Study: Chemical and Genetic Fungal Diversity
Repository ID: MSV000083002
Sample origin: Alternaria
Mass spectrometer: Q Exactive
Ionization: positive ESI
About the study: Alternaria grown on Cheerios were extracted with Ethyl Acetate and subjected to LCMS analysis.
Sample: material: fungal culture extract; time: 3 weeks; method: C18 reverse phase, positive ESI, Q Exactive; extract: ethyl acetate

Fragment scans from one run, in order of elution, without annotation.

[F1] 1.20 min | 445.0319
(360.0742,25)
(339.0419,18)
(315.0411,39)
(314.0331,21)
(297.0307,59)
(296.0230,53)
(273.0307,38)
(272.0230,33)
(267.9884,13)
(266.9817,11)
(242.0105,14)
(241.0025,15)
(223.9998,100)
(222.9912,19)
(205.9893,11)
(194.9609,18)
(134.0597,47)
(110.0597,16)

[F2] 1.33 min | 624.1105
(560.4811,4)
(407.7647,3)
(359.0901,5)
(341.0792,25)
(307.7547,3)
(303.0900,3)
(299.0694,4)
(244.0494,8)
(226.0380,100)
(208.0280,43)
(145.9858,3)
(91.9966,3)
(70.0531,4)
(56.9651,16)

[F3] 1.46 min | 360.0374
(360.0374,100)
(272.0806,5)
(257.0894,8)
(216.1228,4)
(123.1164,2)
(116.1067,8)

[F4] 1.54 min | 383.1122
(360.2462,10)
(351.1125,14)
(337.0707,46)
(336.9607,5)
(323.1171,11)
(319.0569,18)
(319.0440,19)
(303.0283,16)
(302.0336,25)
(301.0302,100)
(292.9699,5)
(291.0291,12)
(290.0340,17)
(289.0312,95)
(259.0185,20)
(249.0650,12)
(247.0205,9)
(151.0724,12)

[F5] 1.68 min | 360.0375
(360.0373,100)
(272.0786,3)
(257.0893,8)
(216.1232,3)
(123.1166,3)
(116.1068,12)

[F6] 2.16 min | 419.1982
(419.2023,8)
(250.1086,7)
(249.1067,100)
(237.1064,14)
(221.0417,2)
(206.0838,1)
(205.0806,63)
(193.0813,5)
(161.0541,8)
(149.0228,2)
(71.0854,1)

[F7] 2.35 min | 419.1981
(419.2007,13)
(327.1339,2)
(250.1093,5)
(249.1067,100)
(237.1067,13)
(206.0832,2)
(205.0806,47)
(193.0807,4)
(161.0544,7)

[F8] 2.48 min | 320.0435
(297.0269,47)
(292.0482,8)
(287.0432,62)
(279.0164,29)
(274.0367,9)
(270.0360,8)
(269.0327,100)
(251.0221,13)
(239.0222,11)
(235.0281,9)
(225.0429,53)
(221.0116,21)
(207.0324,49)
(203.0006,8)
(189.0219,7)
(135.0439,9)
(102.9702,7)
(84.9595,29)

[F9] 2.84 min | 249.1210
(249.1189,2)
(209.0974,5)
(208.0940,100)
(166.0859,6)
(162.0909,4)
(125.0767,1)
(125.0208,5)
(124.0730,45)
(120.0805,9)
(107.0101,20)
(106.0261,1)

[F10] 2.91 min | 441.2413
(409.2164,6)
(398.2061,23)
(345.1631,30)
(239.1234,5)
(227.1247,22)
(215.1246,6)
(196.1019,6)
(195.0986,100)
(183.0986,60)
(181.0829,15)
(177.0881,7)
(165.0880,87)
(164.0816,81)
(153.0880,76)
(151.0723,29)
(139.0727,7)
(110.0711,14)
(95.0601,5)

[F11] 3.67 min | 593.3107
(593.3096,3)
(304.1615,10)
(303.1581,100)
(286.1510,2)
(285.1478,20)
(271.1323,2)
(235.0954,5)
(221.0803,7)
(205.0855,2)
(191.1061,5)
(191.0698,11)
(165.0542,8)
(139.0387,5)
(133.1009,4)
(107.0853,2)
(95.0489,25)
(81.0697,2)
(67.0542,3)

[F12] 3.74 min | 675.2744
(358.1331,2)
(357.1298,15)
(342.1382,11)
(341.1348,100)

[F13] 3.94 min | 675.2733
(358.1331,2)
(357.1298,14)
(342.1382,10)
(341.1348,100)

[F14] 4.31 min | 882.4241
(483.2191,19)
(482.2161,100)
(465.2081,3)
(464.2055,19)
(423.2047,3)
(422.1586,8)
(344.1480,3)
(302.1014,5)
(288.1335,3)
(276.0860,13)
(248.0914,3)
(233.1168,8)
(217.1218,4)
(217.0968,3)
(179.0699,5)
(150.0910,3)
(123.0438,4)
(121.0646,5)

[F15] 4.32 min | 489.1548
(449.1311,11)
(448.1279,72)
(448.0525,3)
(419.0883,2)
(393.0682,12)
(392.0654,100)
(391.0568,4)
(389.0100,2)
(374.0552,6)
(350.0547,4)
(345.0157,10)
(337.0061,2)
(336.0032,20)
(334.9951,3)
(293.9923,2)
(280.0499,2)
(278.9817,4)
(180.1013,2)

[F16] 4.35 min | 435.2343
(435.2388,100)
(417.1828,5)
(404.2114,4)
(403.2085,26)
(400.1796,1)
(399.1768,10)
(393.0675,1)
(385.1982,1)
(380.0547,1)
(379.0525,8)
(378.0493,3)
(375.2134,1)
(346.0198,1)
(315.1560,8)
(234.1484,2)
(177.0904,1)
(125.0207,1)
(74.0963,1)

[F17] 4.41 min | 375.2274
(375.2260,100)
(357.1677,1)
(334.0787,1)
(333.1892,2)
(332.1851,16)
(331.1162,2)
(316.1577,1)
(315.1555,7)
(314.1750,1)
(313.1068,1)
(304.1898,1)
(210.0755,1)
(199.1478,1)
(182.0445,1)
(147.1189,1)
(145.1034,1)
(135.1189,1)
(111.0461,2)

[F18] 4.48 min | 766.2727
(570.0224,6)
(489.1558,3)
(449.1307,15)
(448.1279,100)
(437.2148,29)
(401.1926,3)
(393.0681,10)
(392.0654,87)
(391.0580,3)
(387.2133,4)
(374.0551,3)
(353.0987,3)
(352.1509,7)
(345.0159,5)
(341.1347,2)
(336.0031,11)
(247.1657,2)
(242.0539,2)

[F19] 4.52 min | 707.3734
(510.0790,1)
(388.2166,14)
(387.2131,100)
(344.1551,1)
(343.1508,6)
(248.1697,3)
(247.1663,35)
(203.1038,2)
(163.0363,1)

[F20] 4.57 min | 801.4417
(471.1895,1)
(438.2176,9)
(437.2146,55)
(435.2089,3)
(434.7075,15)
(434.2061,28)
(415.2325,3)
(401.1937,2)
(388.2165,14)
(387.2131,100)
(355.1140,2)
(312.1696,2)
(248.1694,3)
(247.1662,30)
(58.0653,3)

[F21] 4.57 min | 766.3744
(438.2177,15)
(437.2146,100)
(419.2051,1)
(415.2324,1)
(401.1935,4)
(353.1542,4)
(352.1508,33)
(333.1321,1)
(317.1372,1)

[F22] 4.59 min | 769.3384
(439.2284,4)
(438.2177,3)
(437.2146,11)
(356.1174,11)
(355.1141,100)
(311.1241,1)

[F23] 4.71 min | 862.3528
(665.2499,3)
(622.1937,2)
(449.1306,14)
(448.1277,100)
(447.1358,2)
(446.1322,5)
(439.2307,3)
(419.0892,2)
(393.0680,9)
(392.0652,83)
(391.0616,2)
(390.0701,4)
(374.0547,3)
(350.0551,2)
(345.0158,4)
(336.0029,11)
(334.9941,2)
(309.0901,1)

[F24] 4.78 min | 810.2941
(614.1966,20)
(613.1932,100)
(612.1931,4)
(554.1768,12)
(553.1741,63)
(552.1669,23)
(538.1505,4)
(524.1713,5)
(523.1624,3)
(473.1842,3)
(449.1308,6)
(448.1277,40)
(416.1269,4)
(393.0681,4)
(392.0653,40)
(391.0701,4)
(345.0152,2)
(336.0032,6)

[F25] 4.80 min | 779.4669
(448.1278,11)
(418.2217,2)
(402.2320,15)
(401.2285,100)
(392.0654,10)
(336.0031,1)
(248.1697,3)
(247.1663,38)
(177.0519,2)

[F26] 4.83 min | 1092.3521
(449.1305,12)
(448.1276,98)
(447.1346,1)
(446.1320,2)
(419.0888,2)
(393.0679,10)
(392.0651,100)
(391.0679,1)
(390.0697,2)
(374.0550,4)
(363.0257,1)
(350.0547,3)
(345.0155,7)
(337.0070,1)
(336.0030,16)
(334.9944,2)
(280.0486,1)
(278.9815,2)

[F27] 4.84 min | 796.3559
(600.2557,20)
(599.2527,88)
(569.2424,7)
(460.2085,9)
(459.2053,51)
(449.1309,13)
(448.1279,74)
(429.1950,13)
(402.1478,15)
(393.0694,15)
(392.0670,100)
(391.0701,31)
(384.1368,7)
(368.1819,7)
(336.0033,14)
(335.0074,9)
(307.0126,11)
(262.1009,13)

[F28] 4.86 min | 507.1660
(489.1551,2)
(449.1314,13)
(448.1282,90)
(419.0900,2)
(393.0685,11)
(392.0656,100)
(391.0559,3)
(374.0558,5)
(350.0554,3)
(345.0159,9)
(336.0034,18)
(334.9956,3)
(278.9818,3)
(165.1272,3)
(147.1163,2)
(95.0852,2)
(95.0490,2)
(81.0699,2)

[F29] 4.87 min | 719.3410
(719.3506,2)
(701.3408,2)
(384.1488,12)
(383.1455,100)
(370.2004,2)
(360.1854,3)
(359.1817,23)
(358.1697,4)
(357.1665,6)
(352.1894,1)
(324.1285,2)
(323.1246,20)
(299.1610,14)
(277.1792,3)
(216.0388,2)
(203.1038,2)
(177.0519,2)
(111.0438,6)

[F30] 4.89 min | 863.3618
(666.2581,13)
(622.2313,15)
(604.2217,13)
(576.2271,9)
(561.2111,4)
(534.1893,4)
(469.1535,10)
(449.1318,12)
(448.1282,95)
(425.1270,5)
(394.0438,5)
(393.0678,10)
(392.0655,100)
(374.0551,4)
(350.0546,3)
(345.0159,5)
(336.0031,13)
(332.0805,4)

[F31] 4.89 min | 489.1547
(449.1308,11)
(448.1277,81)
(419.0885,2)
(393.0681,11)
(392.0652,100)
(391.0573,3)
(374.0549,6)
(363.0263,2)
(350.0547,4)
(345.0157,10)
(337.0059,2)
(336.0031,21)
(334.9950,3)
(322.0599,1)
(293.9926,2)
(280.0494,2)
(278.9816,3)
(180.1015,2)

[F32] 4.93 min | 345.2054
(345.2031,100)
(327.1946,64)
(309.1838,26)
(287.1635,27)
(285.1479,21)
(223.9999,22)
(191.0699,76)
(187.1478,34)
(165.0544,29)
(159.1165,25)
(147.1165,61)
(145.1009,54)
(141.0544,35)
(123.0438,45)
(121.1010,20)
(107.0854,20)
(105.0697,19)
(95.0489,41)

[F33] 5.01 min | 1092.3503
(449.1306,11)
(448.1276,100)
(447.1343,1)
(446.1325,2)
(419.0886,2)
(393.0679,10)
(392.0651,99)
(391.0696,1)
(390.0700,2)
(374.0550,4)
(363.0264,1)
(350.0546,3)
(345.0155,7)
(337.0056,1)
(336.0029,17)
(334.9949,2)
(280.0495,1)
(278.9815,2)

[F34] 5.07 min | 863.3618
(667.2620,4)
(666.2582,15)
(623.2352,4)
(622.2316,16)
(604.2216,13)
(576.2268,8)
(534.1898,4)
(469.1536,11)
(449.1320,15)
(448.1283,93)
(425.1271,5)
(394.0425,5)
(393.0683,13)
(392.0655,100)
(350.0545,4)
(345.0160,5)
(336.0032,13)
(332.0803,4)

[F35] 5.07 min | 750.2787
(553.1780,2)
(489.1561,2)
(449.1312,14)
(448.1281,100)
(419.0899,2)
(393.0682,10)
(392.0655,83)
(391.0632,2)
(390.0707,1)
(389.2308,1)
(376.1745,2)
(374.0549,3)
(350.0554,2)
(345.0157,4)
(336.0031,12)
(334.9953,2)
(329.1696,1)
(278.9826,1)

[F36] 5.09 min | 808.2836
(489.1552,2)
(449.1310,15)
(448.1279,100)
(447.1361,1)
(446.1321,1)
(432.1180,2)
(419.0883,2)
(393.0682,10)
(392.0654,84)
(391.0588,2)
(390.0701,1)
(374.0548,3)
(350.0545,2)
(345.0155,5)
(336.0031,12)
(334.9949,2)
(278.9815,1)

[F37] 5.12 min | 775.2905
(438.2238,2)
(400.1438,13)
(399.1403,100)
(355.1509,5)
(340.1226,2)
(339.1193,15)
(295.1296,5)

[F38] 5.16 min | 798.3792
(449.1314,2)
(448.1278,10)
(439.2259,15)
(438.2238,100)
(419.1732,1)
(395.2008,2)
(394.1976,16)
(393.0682,2)
(392.0652,9)
(383.1449,4)
(336.0042,1)
(210.0367,3)

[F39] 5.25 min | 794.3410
(597.2378,14)
(580.2289,18)
(579.2261,82)
(449.1306,13)
(448.1278,81)
(446.1317,4)
(432.0964,19)
(419.1746,22)
(409.0805,9)
(393.0682,10)
(392.0668,88)
(391.0703,100)
(390.0705,5)
(363.0746,13)
(336.0040,11)
(335.0078,25)
(308.0157,4)
(307.0130,41)

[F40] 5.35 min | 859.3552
(663.2538,2)
(662.2522,5)
(556.1927,20)
(555.1893,100)
(554.1827,19)
(553.1949,1)
(540.1666,3)
(526.1882,4)
(446.1323,2)
(390.0697,2)
(375.0875,2)
(287.1636,5)
(165.0543,1)

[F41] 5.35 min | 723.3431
(527.2400,16)
(526.2368,91)
(420.1751,11)
(419.1745,100)
(363.1127,2)
(362.1031,2)
(287.1638,3)

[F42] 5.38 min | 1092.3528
(449.1305,11)
(448.1275,100)
(447.1352,1)
(446.1322,2)
(419.0888,2)
(393.0678,9)
(392.0651,99)
(391.0687,2)
(390.0700,2)
(374.0549,5)
(363.0263,1)
(350.0546,3)
(345.0155,7)
(337.0058,1)
(336.0029,17)
(334.9946,2)
(280.0494,1)
(278.9816,2)

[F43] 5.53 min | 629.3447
(367.1701,1)
(366.1658,1)
(328.1485,3)
(327.1462,51)
(326.1436,100)
(325.1403,77)
(301.1615,3)
(283.1508,9)
(207.0985,15)
(177.0879,13)

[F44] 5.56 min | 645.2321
(538.2075,1)
(449.1312,13)
(448.1281,100)
(419.0895,2)
(400.2109,2)
(393.0682,10)
(392.0655,88)
(391.0605,1)
(374.0551,4)
(372.2159,2)
(363.0262,1)
(350.0547,2)
(345.0157,5)
(336.0031,14)
(334.9943,2)
(278.9819,2)
(86.0962,1)

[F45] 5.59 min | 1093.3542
(559.2911,10)
(558.2883,61)
(557.2851,54)
(450.1320,2)
(449.1305,26)
(448.1275,96)
(419.0885,2)
(394.0701,2)
(393.0679,21)
(392.0650,100)
(374.0547,5)
(350.0546,3)
(346.0186,2)
(345.0155,8)
(337.0058,3)
(336.0028,18)
(334.9946,3)
(278.9816,2)

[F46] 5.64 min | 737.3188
(541.2198,3)
(540.2163,20)
(514.2367,2)
(496.2255,2)
(420.1747,11)
(419.1744,100)
(363.1119,2)
(362.1033,1)

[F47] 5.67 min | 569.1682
(569.1681,63)
(565.1979,7)
(528.1909,25)
(526.1846,30)
(525.1794,100)
(524.1721,42)
(510.1558,19)
(497.1838,19)
(496.1783,37)
(482.1640,11)
(467.1749,6)
(405.0855,8)
(376.0461,17)
(349.0596,12)
(319.1532,7)
(288.0522,14)
(270.0416,15)
(244.9976,6)

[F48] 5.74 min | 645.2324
(449.1310,13)
(448.1280,100)
(419.0896,2)
(393.0685,10)
(392.0654,92)
(391.0626,1)
(374.0552,5)
(363.0259,1)
(350.0552,2)
(345.0157,6)
(337.0055,1)
(336.0033,15)
(334.9948,2)
(326.1432,2)
(325.1402,2)
(280.0506,1)
(278.9815,1)

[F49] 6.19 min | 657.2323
(657.2285,5)
(461.1337,2)
(460.1277,6)
(449.1306,14)
(448.1277,100)
(445.1032,1)
(419.0882,2)
(405.0722,2)
(393.0681,10)
(392.0652,100)
(391.0656,1)
(374.0549,4)
(352.1957,2)
(350.0546,2)
(345.0154,5)
(336.0028,13)
(334.9950,2)
(278.9817,1)

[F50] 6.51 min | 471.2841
(471.2850,12)
(317.1932,1)
(316.1898,10)
(305.1933,12)
(304.1899,100)
(287.1636,1)
(154.0493,1)

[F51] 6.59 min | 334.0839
(334.0839,46)
(319.1530,3)
(315.1943,4)
(311.0680,25)
(305.1940,3)
(294.0604,9)
(293.0574,100)
(289.0546,4)
(288.0521,61)
(271.0447,4)
(270.0416,55)
(252.0298,6)
(176.9841,4)
(164.1512,3)
(163.1479,2)
(158.9735,6)
(95.0852,2)
(81.0696,2)

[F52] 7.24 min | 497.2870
(497.2833,100)
(479.2699,1)
(474.1772,4)
(465.2956,1)
(457.1672,1)
(456.1671,7)
(446.1458,2)
(412.2431,2)
(412.1372,2)
(397.2344,1)
(372.2218,3)
(371.2183,28)
(353.2090,3)
(343.1533,5)
(325.2126,1)
(284.0423,2)
(240.0157,1)
(220.0942,6)

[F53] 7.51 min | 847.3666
(650.2632,10)
(606.2372,17)
(487.1150,6)
(477.1261,6)
(476.1228,37)
(449.1324,18)
(448.1280,99)
(432.0967,18)
(409.1321,5)
(406.0814,5)
(393.0682,10)
(392.0654,100)
(350.0546,5)
(345.0161,6)
(336.0033,15)
(229.1947,5)
(201.1634,15)
(175.1478,7)

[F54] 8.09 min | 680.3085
(680.3086,37)
(637.2912,25)
(610.2628,16)
(609.2598,81)
(483.2057,10)
(466.1335,12)
(465.1307,100)
(448.1267,9)
(447.1180,10)
(442.2030,10)
(440.1882,13)
(438.1430,25)
(421.1409,14)
(412.1558,37)
(364.0704,14)
(336.0756,10)
(288.0520,10)
(270.0417,9)

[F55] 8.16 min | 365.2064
(347.2210,4)
(329.2101,6)
(325.1401,63)
(199.1154,6)
(198.1121,100)
(189.1636,3)
(181.0858,3)
(168.1015,19)
(154.0493,3)
(153.0906,4)
(151.0962,5)
(147.1165,2)
(121.1008,2)
(95.0854,2)
(89.0595,5)
(71.0854,2)
(69.0698,5)
(57.0701,3)

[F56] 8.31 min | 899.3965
(899.3918,15)
(681.3118,20)
(680.3088,80)
(637.2913,28)
(610.2627,19)
(609.2597,100)
(512.2075,6)
(483.2057,9)
(466.1340,11)
(465.1306,85)
(448.1264,8)
(447.1166,7)
(442.2030,10)
(440.1886,11)
(438.1431,20)
(421.1408,12)
(412.1557,34)
(364.0707,9)

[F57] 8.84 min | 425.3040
(425.3003,51)
(407.2926,18)
(397.3077,10)
(379.2991,9)
(283.1691,10)
(255.1737,10)
(149.1321,8)
(147.1164,8)
(135.1169,8)
(125.1323,11)
(121.1010,10)
(109.1009,14)
(107.0853,12)
(95.0853,16)
(83.0853,31)
(81.0697,18)
(69.0698,100)
(57.0700,19)

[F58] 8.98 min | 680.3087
(680.3093,46)
(637.2915,31)
(610.2633,18)
(609.2599,95)
(483.2053,9)
(466.1335,12)
(465.1308,100)
(453.1826,9)
(448.1270,10)
(447.1181,9)
(442.2031,10)
(440.1881,11)
(438.1435,23)
(421.1407,14)
(412.1560,38)
(364.0713,12)
(336.0755,9)
(270.0417,9)

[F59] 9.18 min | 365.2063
(365.2016,4)
(347.2205,4)
(329.2099,6)
(325.1401,48)
(319.1526,2)
(199.1156,6)
(198.1121,100)
(189.1633,4)
(181.0856,4)
(168.1015,22)
(154.0495,3)
(153.0907,5)
(147.1163,2)
(123.0437,2)
(121.1008,2)
(119.0852,2)
(109.1010,2)
(97.0647,2)

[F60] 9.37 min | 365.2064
(365.2026,3)
(347.2212,3)
(329.2104,5)
(325.1402,52)
(319.1529,2)
(311.1994,2)
(210.1123,2)
(199.1155,6)
(198.1121,100)
(189.1634,3)
(181.0856,3)
(180.1012,2)
(168.1015,20)
(154.0496,2)
(153.0906,4)
(123.0436,2)
(121.1006,2)
(97.0645,1)

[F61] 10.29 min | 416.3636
(416.3635,97)
(398.2692,4)
(373.3084,1)
(205.1218,3)
(200.0915,4)
(192.1099,3)
(191.1062,31)
(177.0906,4)
(164.0828,5)
(163.0747,1)
(152.0822,11)
(151.0750,100)
(150.0672,28)
(138.0672,1)
(134.0961,2)
(123.0805,1)
(122.0723,2)
(58.0653,2)

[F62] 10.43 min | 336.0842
(336.0846,52)
(314.0714,5)
(313.0685,45)
(295.0575,22)
(290.0521,7)
(280.0219,12)
(257.0059,13)
(238.9959,37)
(233.9904,16)
(230.9621,5)
(229.9590,100)
(215.9797,5)
(211.0008,12)
(197.9694,5)
(187.9850,9)
(111.0440,4)
(81.0697,5)
(69.9858,5)

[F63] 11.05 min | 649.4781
(649.4779,100)
(593.3747,2)
(592.3979,2)
(589.4578,1)
(537.3154,3)
(496.4192,5)
(495.4162,33)
(495.2654,2)
(481.2511,3)
(439.2043,1)
(425.1871,1)
(369.1234,1)
(264.2682,1)
(177.0519,14)
(95.0857,1)
(93.0695,1)
(81.0696,1)
(57.0700,1)

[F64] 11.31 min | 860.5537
(664.4573,3)
(663.4500,19)
(608.3947,3)
(607.3889,33)
(552.3298,7)
(551.3277,49)
(496.2699,18)
(495.2651,100)
(440.2047,7)
(439.2023,52)
(383.1392,15)
(327.0758,2)
(199.1302,3)
(198.1274,47)
(181.1010,3)
(147.1169,2)
(95.0849,2)
(91.0541,27)

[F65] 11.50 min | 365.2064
(365.2025,3)
(347.2216,3)
(329.2092,6)
(325.1402,97)
(319.1528,3)
(210.1109,1)
(199.1153,7)
(198.1122,100)
(189.1635,4)
(181.0863,4)
(168.1015,21)
(154.0490,3)
(153.0908,5)
(147.1166,1)
(142.0495,1)
(123.0436,2)
(119.0853,3)
(97.0646,3)

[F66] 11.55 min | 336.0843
(336.0843,62)
(313.0681,47)
(295.0571,24)
(290.0528,5)
(280.0213,11)
(257.0054,13)
(254.0309,3)
(238.9955,37)
(233.9900,15)
(230.9624,5)
(229.9589,100)
(215.9798,6)
(210.9998,12)
(187.9845,11)
(163.1110,3)
(129.0542,4)
(95.0849,4)
(81.0697,4)

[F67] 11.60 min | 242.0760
(242.0769,5)
(220.1192,5)
(202.1086,21)
(201.9756,8)
(201.1194,11)
(200.2001,3)
(200.1173,100)
(200.0931,9)
(199.1160,25)
(183.0907,3)
(179.0921,3)
(178.9593,4)
(165.0908,3)
(161.0812,12)
(155.0960,10)
(141.0428,3)
(97.0642,3)
(67.0543,3)

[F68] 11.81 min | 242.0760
(242.0757,17)
(226.9479,3)
(220.1187,16)
(202.1079,21)
(201.9751,7)
(201.1198,13)
(200.2005,5)
(200.1174,100)
(200.0962,6)
(199.1159,22)
(183.0905,5)
(179.0919,4)
(178.9588,7)
(161.0818,6)
(155.0966,3)
(118.0262,3)
(114.9556,3)
(57.0702,3)
